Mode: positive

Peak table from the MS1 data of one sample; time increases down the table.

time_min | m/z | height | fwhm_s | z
0.99 | 174.894 | 2.8e1 | 4 | -
0.99 | 995.068 | 2.1e1 | 5 | -
0.99 | 773.936 | 1.3e1 | 3 | -
0.99 | 745.016 | 1.3e1 | 3 | -
0.99 | 758.986 | 1.3e1 | 4 | -
1.00 | 859.133 | 6.0e1 | 4 | -
1.00 | 501.036 | 3.2e1 | 4 | -
1.00 | 565.065 | 2.2e1 | 4 | -
1.01 | 475.183 | 3.1e1 | 5 | -
1.01 | 519.018 | 2.4e1 | 5 | -
1.02 | 210.945 | 3.6e1 | 4 | -
1.02 | 799.129 | 2.6e1 | 6 | -
1.04 | 433.025 | 2.3e1 | 5 | -
1.04 | 543.139 | 1.8e1 | 2 | -
1.04 | 184.071 | 1.2e1 | 6 | -
1.04 | 875.098 | 1.0e1 | 4 | -
1.05 | 738.165 | 2.8e1 | 6 | -
1.05 | 463.074 | 2.3e1 | 4 | -
1.06 | 230.995 | 2.9e1 | 6 | -
1.06 | 435.036 | 2.0e1 | 4 | -
1.06 | 141.963 | 1.5e1 | 4 | -
1.06 | 102.094 | 1.2e1 | 6 | -
1.08 | 275.994 | 3.1e1 | 3 | -
1.08 | 123.052 | 1.8e1 | 6 | -
1.10 | 306.004 | 1.0e1 | 4 | -
1.11 | 115.039 | 2.0e1 | 6 | -
1.12 | 277.035 | 5.5e1 | 4 | -
1.13 | 120.070 | 1.1e1 | 4 | -
1.14 | 397.036 | 1.7e1 | 6 | -
1.14 | 116.032 | 1.2e1 | 3 | -
1.15 | 366.101 | 1.2e1 | 4 | -
1.15 | 334.978 | 1.2e1 | 4 | -
1.15 | 145.053 | 1.1e1 | 4 | -
1.16 | 277.974 | 6.1e1 | 6 | -
1.16 | 247.044 | 4.0e1 | 3 | -
1.16 | 165.057 | 1.4e1 | 4 | -
1.16 | 229.971 | 1.4e1 | 2 | -
1.17 | 205.953 | 2.2e1 | 5 | -
1.17 | 141.961 | 2.1e1 | 5 | -
1.18 | 123.044 | 1.1e1 | 4 | -
